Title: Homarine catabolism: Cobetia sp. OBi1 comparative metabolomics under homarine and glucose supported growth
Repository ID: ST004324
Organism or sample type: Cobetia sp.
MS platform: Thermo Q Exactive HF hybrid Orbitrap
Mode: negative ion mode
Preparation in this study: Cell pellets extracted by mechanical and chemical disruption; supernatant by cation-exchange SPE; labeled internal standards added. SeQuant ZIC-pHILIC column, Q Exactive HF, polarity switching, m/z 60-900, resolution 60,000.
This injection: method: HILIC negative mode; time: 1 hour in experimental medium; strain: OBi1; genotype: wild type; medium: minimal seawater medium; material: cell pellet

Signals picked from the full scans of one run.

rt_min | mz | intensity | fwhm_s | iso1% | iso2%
14.61 | 274.881 | 3.3e4 | 15 | - | -
14.62 | 272.883 | 2.5e5 | 37 | - | -
14.64 | 117.928 | 2.7e5 | 124 | - | -
14.64 | 61.001 | 2.4e5 | 12 | - | -
14.68 | 103.998 | 3.4e4 | 35 | - | -
14.70 | 99.925 | 1.2e5 | 48 | - | -
14.70 | 212.016 | 4.9e4 | 9 | - | -
14.71 | 96.976 | 2.7e5 | 4 | - | -
14.71 | 238.083 | 4.8e4 | 9 | - | -
14.73 | 122.035 | 1.6e5 | 12 | - | -
14.73 | 174.946 | 5.9e4 | 123 | - | -
14.73 | 169.098 | 3.3e4 | 36 | - | -
14.77 | 240.871 | 2.0e5 | 31 | - | -
14.77 | 175.024 | 1.1e5 | 9 | - | -
14.77 | 242.873 | 7.7e4 | 26 | - | -
14.77 | 236.870 | 7.3e4 | 31 | - | -
14.77 | 164.895 | 5.2e4 | 29 | - | -
14.77 | 316.847 | 3.6e4 | 34 | - | -
14.79 | 61.115 | 1.3e5 | 25 | - | -
14.79 | 238.870 | 1.3e5 | 31 | - | -
14.79 | 234.872 | 1.1e5 | 30 | - | -
14.79 | 160.892 | 8.4e4 | 32 | - | -
14.81 | 237.871 | 1.2e5 | 31 | - | -
14.81 | 159.893 | 7.5e4 | 28 | - | -
14.81 | 239.871 | 7.1e4 | 25 | - | -
14.81 | 209.009 | 6.1e4 | 12 | - | -
14.81 | 158.892 | 4.4e4 | 34 | - | -
14.82 | 156.894 | 7.1e4 | 32 | - | -
14.82 | 212.019 | 5.5e4 | 8 | - | -
14.84 | 96.976 | 2.9e5 | 9 | - | -
14.84 | 122.035 | 1.8e5 | 11 | - | -
14.84 | 162.893 | 1.3e5 | 29 | - | -
14.84 | 61.017 | 1.0e5 | 10 | - | -
14.84 | 76.003 | 6.0e4 | 19 | - | -
14.84 | 174.078 | 3.8e4 | 53 | - | -
14.86 | 134.894 | 2.9e5 | 4 | - | -
14.86 | 146.045 | 1.6e5 | 5 | - | -
14.86 | 194.927 | 1.3e5 | 9 | - | -
14.86 | 136.891 | 9.7e4 | 5 | - | -
14.86 | 132.867 | 4.8e4 | 5 | - | -
14.86 | 208.934 | 4.7e4 | 14 | - | -
14.86 | 137.046 | 4.2e4 | 18 | - | -
14.86 | 141.066 | 4.1e4 | 21 | - | -
14.86 | 191.057 | 3.5e4 | 29 | - | -
14.88 | 61.001 | 2.1e5 | 6 | - | -
14.88 | 125.899 | 7.8e4 | 32 | - | -
14.88 | 127.896 | 4.8e4 | 25 | - | -
14.91 | 96.976 | 2.9e5 | 11 | - | -
14.91 | 161.893 | 5.4e4 | 32 | - | -
14.91 | 404.131 | 4.8e4 | 14 | - | -
14.91 | 318.848 | 3.9e4 | 25 | - | -
14.93 | 100.984 | 3.1e5 | 88 | - | -
14.95 | 91.039 | 3.2e4 | 44 | - | -
14.97 | 98.966 | 1.9e5 | 11 | - | -
14.99 | 212.130 | 5.5e4 | 10 | - | -
14.99 | 176.082 | 4.8e4 | 22 | - | -
14.99 | 193.073 | 3.3e4 | 46 | - | -
14.99 | 139.975 | 3.1e4 | 31 | - | -
14.99 | 315.849 | 3.0e4 | 26 | - | -
15.04 | 246.930 | 3.1e4 | 30 | - | -
15.06 | 74.993 | 1.8e5 | 36 | - | -
15.06 | 196.928 | 3.8e4 | 62 | - | -
15.10 | 61.009 | 4.3e4 | 13 | - | -
15.10 | 224.915 | 3.2e4 | 44 | - | -
15.10 | 155.946 | 3.1e4 | 74 | - | -
15.12 | 96.976 | 2.7e5 | 5 | - | -
15.13 | 61.017 | 1.1e5 | 6 | - | -
15.15 | 122.035 | 2.2e5 | 8 | - | -
15.15 | 76.987 | 1.7e5 | 11 | - | -
15.15 | 69.008 | 1.1e5 | 11 | - | -
15.15 | 93.019 | 4.8e4 | 21 | - | -
15.15 | 96.019 | 3.8e4 | 16 | - | -
15.15 | 165.041 | 3.5e4 | 65 | - | -
15.19 | 98.966 | 2.3e5 | 6 | - | -
15.21 | 76.990 | 4.0e4 | 62 | - | -
15.21 | 154.061 | 3.4e4 | 39 | - | -
15.21 | 230.105 | 3.2e4 | 7 | - | -
15.22 | 96.976 | 2.6e5 | 5 | - | -
15.22 | 121.051 | 1.9e5 | 22 | - | -
15.22 | 90.009 | 1.5e5 | 16 | - | -
15.22 | 133.040 | 7.4e4 | 12 | - | -
15.22 | 158.072 | 4.8e4 | 9 | - | -
15.22 | 107.037 | 4.4e4 | 31 | - | -
15.22 | 210.078 | 4.0e4 | 22 | - | -
15.22 | 169.051 | 3.3e4 | 33 | - | -
15.24 | 276.932 | 4.5e4 | 70 | - | -
15.26 | 93.020 | 3.9e4 | 9 | - | -
15.28 | 212.018 | 5.9e4 | 43 | - | -
15.28 | 343.034 | 3.5e4 | 12 | - | -
15.28 | 147.030 | 3.0e4 | 31 | - | -
15.31 | 178.903 | 3.1e4 | 63 | - | -
15.35 | 61.001 | 2.6e5 | 21 | - | -
15.35 | 98.966 | 2.0e5 | 5 | - | -
15.35 | 91.039 | 3.5e4 | 31 | - | -
15.35 | 139.975 | 3.1e4 | 23 | - | -
15.38 | 122.035 | 2.1e5 | 11 | - | -
15.38 | 61.027 | 5.4e4 | 32 | - | -
15.40 | 227.058 | 5.9e4 | 42 | - | -
15.40 | 61.010 | 3.0e4 | 12 | - | -
15.45 | 96.976 | 2.8e5 | 16 | - | -
15.45 | 122.035 | 2.6e5 | 8 | - | -
15.45 | 76.003 | 1.4e5 | 4 | - | -
15.45 | 232.924 | 8.4e4 | 225 | - | -
15.45 | 273.883 | 5.2e4 | 45 | - | -
15.45 | 61.005 | 4.1e4 | 18 | - | -
15.45 | 204.089 | 3.9e4 | 14 | - | -
15.47 | 579.027 | 2.2e5 | 12 | 18 | -
15.47 | 230.151 | 2.2e5 | 23 | 13 | -
15.47 | 61.998 | 7.8e4 | 7 | - | -
15.47 | 118.926 | 7.5e4 | 121 | - | -
15.47 | 290.894 | 4.2e4 | 29 | - | -
15.47 | 225.089 | 3.7e4 | 35 | - | -
15.47 | 176.941 | 3.2e4 | 53 | - | -
15.49 | 211.073 | 3.0e4 | 20 | - | -
15.52 | 134.894 | 2.7e5 | 3 | - | -
15.52 | 125.899 | 8.8e4 | 40 | - | -
15.52 | 293.176 | 5.4e4 | 25 | - | -
15.52 | 141.066 | 3.8e4 | 16 | - | -
15.54 | 523.168 | 3.8e4 | 9 | - | -
15.56 | 118.950 | 4.6e4 | 76 | - | -
15.57 | 122.035 | 1.9e5 | 5 | - | -
15.59 | 61.001 | 1.7e5 | 7 | - | -
15.66 | 203.123 | 5.0e4 | 24 | - | -
15.68 | 61.017 | 1.0e5 | 8 | - | -
15.68 | 155.035 | 3.1e4 | 11 | - | -
15.73 | 120.030 | 5.0e4 | 15 | - | -
15.73 | 61.004 | 4.6e4 | 15 | - | -
15.73 | 176.057 | 3.8e4 | 10 | - | -
15.75 | 92.049 | 2.1e5 | 482 | - | -
15.75 | 93.020 | 8.2e4 | 5 | - | -
15.75 | 157.011 | 7.3e4 | 46 | - | -
15.75 | 68.024 | 6.9e4 | 16 | - | -
15.75 | 212.134 | 6.8e4 | 11 | - | -
15.75 | 208.934 | 6.1e4 | 10 | - | -
15.76 | 249.977 | 2.1e5 | 11 | - | -
15.76 | 166.054 | 2.1e5 | 213 | 11 | -
15.76 | 99.925 | 1.7e5 | 33 | - | -
15.76 | 102.055 | 1.5e5 | 5 | - | -
15.76 | 196.885 | 1.3e5 | 5 | - | -
15.76 | 89.023 | 1.0e5 | 443 | - | -
15.76 | 143.915 | 7.7e4 | 16 | - | -
15.76 | 136.939 | 6.1e4 | 6 | - | -
15.76 | 212.016 | 5.5e4 | 11 | - | -
15.76 | 196.929 | 5.3e4 | 45 | - | -
15.76 | 147.030 | 5.1e4 | 15 | - | -
15.76 | 121.043 | 5.1e4 | 9 | - | -
15.76 | 102.019 | 3.2e4 | 96 | - | -
15.78 | 227.062 | 3.7e4 | 26 | - | -
15.78 | 129.018 | 3.4e4 | 55 | - | -
15.80 | 122.035 | 2.7e5 | 17 | - | -
15.80 | 107.043 | 2.4e5 | 28 | - | -
15.80 | 90.009 | 2.0e5 | 14 | - | -
15.80 | 61.001 | 1.9e5 | 12 | - | -
15.80 | 76.987 | 1.8e5 | 6 | - | -
15.80 | 212.018 | 6.7e4 | 35 | - | -
15.80 | 258.921 | 6.0e4 | 93 | - | -
15.80 | 201.078 | 5.3e4 | 64 | - | -
15.80 | 141.030 | 5.3e4 | 13 | - | -
15.80 | 158.046 | 5.0e4 | 13 | - | -
15.80 | 149.054 | 4.3e4 | 16 | - | -
15.80 | 107.037 | 4.3e4 | 12 | - | -
15.80 | 196.062 | 3.7e4 | 27 | - | -
15.80 | 96.019 | 3.7e4 | 13 | - | -
15.80 | 162.030 | 3.6e4 | 12 | - | -
15.80 | 135.019 | 3.5e4 | 47 | - | -
15.80 | 134.046 | 3.0e4 | 14 | - | -
15.82 | 91.021 | 2.8e5 | 230 | - | -
15.82 | 108.019 | 1.7e5 | 16 | - | -
15.82 | 212.131 | 6.9e4 | 95 | - | -
15.82 | 61.027 | 6.2e4 | 36 | - | -
15.82 | 135.055 | 6.1e4 | 18 | - | -
15.82 | 196.903 | 5.5e4 | 69 | - | -
15.82 | 176.082 | 3.9e4 | 55 | - | -
15.82 | 143.070 | 3.8e4 | 31 | - | -
15.82 | 128.009 | 3.5e4 | 23 | - | -
15.82 | 146.097 | 3.3e4 | 38 | - | -
15.83 | 214.080 | 2.3e5 | 205 | - | -
15.83 | 93.020 | 5.9e4 | 19 | - | -
15.85 | 224.101 | 6.4e4 | 29 | - | -
15.85 | 154.061 | 3.0e4 | 9 | - | -
15.89 | 61.009 | 4.9e4 | 51 | - | -
15.89 | 174.067 | 4.9e4 | 15 | - | -
15.89 | 205.073 | 3.6e4 | 15 | - | -
15.89 | 126.030 | 3.4e4 | 72 | - | -
15.89 | 95.060 | 3.2e4 | 14 | - | -
15.89 | 124.039 | 3.1e4 | 15 | - | -
15.89 | 168.077 | 3.0e4 | 8 | - | -
15.90 | 178.902 | 3.8e4 | 32 | - | -
15.92 | 96.976 | 2.9e5 | 11 | - | -
15.98 | 98.966 | 1.6e5 | 8 | - | -
15.98 | 93.008 | 1.5e5 | 31 | - | -
15.98 | 132.029 | 4.9e4 | 11 | - | -
15.98 | 182.931 | 3.3e4 | 33 | - | -
15.99 | 138.019 | 1.4e5 | 199 | - | -
15.99 | 61.017 | 9.7e4 | 16 | - | -
16.05 | 212.134 | 4.6e4 | 15 | - | -
16.07 | 98.966 | 1.5e5 | 12 | - | -
16.10 | 96.976 | 2.6e5 | 5 | - | -
16.10 | 81.045 | 2.4e5 | 89 | - | -
16.13 | 61.998 | 7.7e4 | 12 | - | -
16.13 | 61.036 | 5.1e4 | 42 | - | -
16.13 | 212.016 | 4.4e4 | 20 | - | -
16.15 | 66.008 | 2.2e5 | 15 | - | -
16.15 | 209.009 | 1.7e5 | 10 | - | -
16.15 | 76.003 | 1.2e5 | 18 | - | -
16.15 | 96.008 | 1.2e5 | 101 | - | -
16.15 | 140.046 | 9.3e4 | 14 | - | -
16.15 | 154.061 | 4.8e4 | 9 | - | -
16.15 | 162.078 | 4.0e4 | 7 | - | -
16.15 | 180.077 | 3.9e4 | 39 | - | -
16.15 | 97.003 | 3.5e4 | 16 | - | -
16.15 | 255.100 | 3.3e4 | 7 | - | -
16.15 | 199.062 | 3.2e4 | 17 | - | -
16.15 | 115.050 | 3.2e4 | 112 | - | -
16.15 | 168.077 | 3.0e4 | 15 | - | -
16.17 | 123.055 | 2.4e5 | 99 | 7 | -
16.17 | 76.987 | 2.0e5 | 9 | - | -
16.17 | 61.017 | 9.2e4 | 13 | - | -
16.17 | 165.018 | 8.7e4 | 18 | - | -
16.17 | 358.881 | 3.7e4 | 88 | - | -
16.17 | 80.024 | 3.4e4 | 32 | - | -
16.17 | 117.045 | 3.3e4 | 13 | - | -
16.17 | 123.030 | 3.0e4 | 53 | - | -
16.21 | 336.899 | 6.6e4 | 53 | - | -
16.21 | 188.057 | 4.9e4 | 18 | - | -
16.21 | 200.057 | 3.6e4 | 33 | - | -
16.22 | 95.024 | 2.8e5 | 90 | - | -
16.22 | 153.030 | 3.6e4 | 22 | - | -
16.22 | 156.041 | 3.5e4 | 11 | - | -
16.22 | 162.030 | 3.0e4 | 11 | - | -
16.24 | 61.004 | 4.2e4 | 23 | - | -
16.24 | 61.008 | 3.5e4 | 23 | - | -
16.24 | 79.029 | 3.3e4 | 22 | - | -
16.28 | 94.004 | 7.1e4 | 21 | - | -
16.28 | 198.954 | 6.5e4 | 117 | - | -
16.28 | 174.078 | 4.6e4 | 35 | - | -
16.28 | 188.093 | 3.2e4 | 15 | - | -
16.28 | 155.035 | 3.0e4 | 23 | - | -
16.29 | 96.976 | 2.8e5 | 13 | - | -
16.29 | 61.001 | 1.7e5 | 15 | - | -
16.29 | 169.098 | 3.0e4 | 29 | - | -
16.33 | 123.901 | 1.6e5 | 12 | - | -
16.33 | 115.029 | 3.0e4 | 41 | - | -
16.35 | 116.024 | 1.1e5 | 56 | - | -
16.37 | 298.914 | 5.7e4 | 26 | - | -
16.37 | 61.026 | 3.2e4 | 10 | - | -
16.42 | 98.966 | 1.3e5 | 7 | - | -
16.45 | 122.035 | 1.9e5 | 6 | - | -
16.45 | 220.936 | 3.3e4 | 36 | - | -
16.45 | 176.082 | 3.1e4 | 21 | - | -
16.49 | 123.901 | 2.0e5 | 24 | - | -
16.50 | 146.045 | 2.4e5 | 4 | - | -
16.50 | 267.072 | 1.8e5 | 4 | - | -
16.50 | 136.891 | 1.4e5 | 4 | - | -
16.50 | 80.916 | 1.3e5 | 4 | - | -
16.50 | 157.011 | 7.4e4 | 21 | - | -
16.50 | 212.018 | 6.8e4 | 10 | - | -
16.50 | 125.899 | 6.6e4 | 27 | - | -
16.50 | 208.934 | 6.6e4 | 4 | - | -
16.50 | 61.008 | 5.5e4 | 9 | - | -
16.52 | 61.027 | 5.5e4 | 33 | - | -
16.52 | 61.005 | 4.1e4 | 8 | - | -
16.52 | 155.946 | 3.3e4 | 80 | - | -
16.52 | 171.019 | 3.3e4 | 104 | - | -
16.54 | 68.024 | 5.8e4 | 20 | - | -
16.56 | 96.976 | 2.7e5 | 10 | - | -
16.56 | 80.011 | 1.1e5 | 161 | - | -
16.56 | 96.056 | 1.0e5 | 88 | - | -
16.56 | 107.037 | 5.5e4 | 38 | - | -
16.56 | 152.034 | 4.6e4 | 16 | - | -
16.56 | 205.073 | 4.3e4 | 10 | - | -
16.56 | 227.062 | 3.9e4 | 35 | - | -
16.56 | 320.896 | 3.8e4 | 66 | - | -
16.56 | 119.035 | 3.8e4 | 5 | - | -
16.56 | 199.073 | 3.7e4 | 46 | - | -
16.56 | 211.062 | 3.7e4 | 16 | - | -
16.56 | 176.057 | 3.1e4 | 35 | - | -
16.59 | 146.097 | 3.1e4 | 98 | - | -
16.61 | 143.035 | 3.4e4 | 15 | - | -
16.63 | 138.941 | 3.1e4 | 10 | - | -
16.64 | 94.994 | 3.0e4 | 58 | - | -
16.66 | 61.115 | 1.4e5 | 8 | - | -
16.66 | 243.100 | 3.0e4 | 12 | - | -
16.68 | 96.976 | 2.6e5 | 4 | - | -
16.68 | 211.277 | 5.6e4 | 23 | - | -
16.68 | 212.877 | 5.4e4 | 31 | - | -
16.68 | 159.030 | 3.9e4 | 8 | - | -
16.70 | 212.016 | 5.3e4 | 21 | - | -
16.70 | 200.057 | 3.7e4 | 21 | - | -
16.71 | 196.928 | 3.6e4 | 56 | - | -
16.71 | 147.030 | 3.4e4 | 10 | - | -
16.71 | 115.029 | 3.1e4 | 8 | - | -
16.71 | 93.045 | 3.0e4 | 60 | - | -
16.73 | 93.020 | 4.7e4 | 18 | - | -
16.73 | 158.072 | 3.7e4 | 44 | - | -
16.73 | 149.054 | 3.2e4 | 29 | - | -
16.75 | 96.976 | 2.9e5 | 16 | - | -
16.75 | 140.993 | 3.5e4 | 10 | - | -
16.77 | 98.966 | 1.2e5 | 9 | - | -
16.77 | 61.036 | 4.6e4 | 36 | - | -
16.78 | 245.170 | 3.5e4 | 28 | - | -
16.83 | 123.901 | 1.4e5 | 9 | - | -
16.85 | 121.028 | 1.7e5 | 96 | - | -
16.85 | 196.976 | 3.3e4 | 7 | - | -
16.87 | 140.965 | 9.8e4 | 73 | - | -
16.88 | 244.167 | 3.0e5 | 25 | - | -
16.88 | 98.966 | 1.2e5 | 12 | - | -
16.90 | 76.003 | 1.3e5 | 9 | - | -
16.90 | 126.030 | 5.0e4 | 8 | - | -
16.90 | 230.105 | 4.1e4 | 44 | - | -
16.90 | 158.072 | 3.1e4 | 5 | - | -
16.90 | 182.056 | 3.0e4 | 21 | - | -
16.92 | 266.149 | 4.3e4 | 9 | - | -
16.92 | 146.045 | 3.5e4 | 44 | - | -
16.92 | 211.073 | 3.3e4 | 49 | - | -
16.99 | 61.002 | 7.5e4 | 4 | - | -
17.00 | 123.901 | 1.7e5 | 16 | - | -
17.00 | 127.896 | 3.6e4 | 54 | - | -
17.02 | 119.035 | 3.5e4 | 13 | - | -
17.04 | 91.039 | 3.3e4 | 47 | - | -
17.07 | 147.030 | 4.1e4 | 23 | - | -
17.07 | 157.086 | 3.3e4 | 21 | - | -
17.09 | 107.043 | 2.7e5 | 72 | - | -
17.09 | 212.019 | 4.7e4 | 16 | - | -
17.09 | 207.088 | 3.1e4 | 10 | - | -
17.11 | 108.019 | 1.9e5 | 51 | - | -
17.11 | 76.003 | 1.6e5 | 6 | - | -
17.11 | 168.041 | 3.4e4 | 26 | - | -
17.12 | 76.987 | 1.8e5 | 7 | - | -
17.12 | 178.061 | 5.7e4 | 10 | - | -
17.12 | 176.046 | 3.8e4 | 33 | - | -
17.14 | 86.024 | 2.6e5 | 168 | - | -
17.14 | 74.993 | 2.5e5 | 136 | - | -
17.14 | 224.930 | 3.6e4 | 8 | - | -
17.16 | 61.001 | 2.3e5 | 8 | - | -
17.16 | 157.011 | 8.5e4 | 71 | - | -
17.16 | 129.030 | 6.8e4 | 128 | - | -
17.16 | 61.027 | 5.6e4 | 20 | - | -
17.18 | 139.975 | 3.4e4 | 32 | - | -
17.21 | 136.948 | 3.8e4 | 72 | - | -
17.25 | 122.035 | 2.9e5 | 9 | - | -
17.25 | 123.901 | 1.7e5 | 10 | - | -
17.25 | 212.016 | 4.6e4 | 9 | - | -
17.25 | 176.941 | 3.3e4 | 47 | - | -
17.26 | 294.904 | 3.9e4 | 56 | - | -
17.32 | 158.046 | 7.4e4 | 19 | - | -
17.32 | 107.037 | 5.4e4 | 7 | - | -
17.32 | 61.008 | 4.9e4 | 44 | - | -
17.32 | 237.089 | 3.8e4 | 18 | - | -
17.32 | 199.073 | 3.4e4 | 18 | - | -
17.33 | 116.071 | 3.2e4 | 59 | - | -
17.35 | 172.051 | 3.3e4 | 22 | - | -
17.37 | 80.024 | 3.2e4 | 21 | - | -
17.37 | 73.016 | 3.0e4 | 12 | - | -
17.37 | 148.062 | 3.0e4 | 25 | - | -
17.39 | 123.055 | 2.7e5 | 99 | - | -
17.39 | 61.027 | 3.9e4 | 5 | - | -
17.39 | 241.084 | 3.5e4 | 21 | - | -
17.40 | 123.901 | 1.5e5 | 8 | - | -
17.40 | 224.915 | 4.2e4 | 26 | - | -
17.40 | 199.062 | 3.1e4 | 35 | - | -
17.40 | 155.946 | 3.0e4 | 36 | - | -
17.42 | 96.976 | 2.7e5 | 12 | - | -
17.42 | 89.013 | 9.5e4 | 14 | - | -
17.44 | 98.966 | 1.1e5 | 6 | - | -
17.46 | 200.057 | 4.1e4 | 50 | - | -
17.49 | 96.976 | 2.9e5 | 16 | - | -
17.51 | 86.024 | 2.9e5 | 24 | - | -
17.51 | 123.030 | 4.2e4 | 25 | - | -
17.51 | 219.088 | 4.1e4 | 16 | - | -
17.51 | 180.077 | 3.7e4 | 61 | - | -
17.51 | 122.071 | 3.1e4 | 36 | - | -
17.54 | 93.019 | 4.9e4 | 6 | - | -
17.60 | 123.901 | 2.3e5 | 6 | - | -
17.60 | 61.001 | 2.2e5 | 14 | - | -
17.60 | 238.892 | 2.0e5 | 13 | - | -
17.60 | 100.039 | 8.2e4 | 191 | - | -
17.60 | 171.138 | 5.3e4 | 33 | - | -
17.60 | 146.045 | 4.6e4 | 10 | - | -
17.60 | 260.874 | 4.2e4 | 16 | - | -
17.63 | 227.058 | 6.7e4 | 12 | - | -
17.65 | 61.027 | 5.3e4 | 32 | - | -
17.65 | 93.020 | 4.1e4 | 15 | - | -
17.67 | 99.019 | 2.4e5 | 178 | - | -
17.67 | 137.035 | 1.2e5 | 84 | - | -
17.67 | 94.004 | 6.7e4 | 13 | - | -
17.67 | 204.913 | 5.8e4 | 90 | - | -
17.68 | 115.075 | 2.1e5 | 253 | - | -
17.68 | 158.943 | 5.4e4 | 52 | - | -
17.70 | 61.017 | 1.0e5 | 5 | - | -
17.70 | 61.009 | 4.8e4 | 42 | - | -
17.70 | 68.024 | 3.3e4 | 62 | - | -
17.74 | 96.976 | 2.9e5 | 12 | - | -
17.75 | 98.966 | 9.9e4 | 10 | - | -
17.75 | 139.975 | 3.6e4 | 48 | - | -
17.75 | 119.035 | 3.6e4 | 53 | - | -
17.77 | 186.933 | 4.0e4 | 37 | - | -
17.84 | 122.035 | 2.6e5 | 6 | - | -
17.84 | 122.966 | 1.2e5 | 154 | - | -
17.84 | 184.937 | 7.6e4 | 132 | - | -
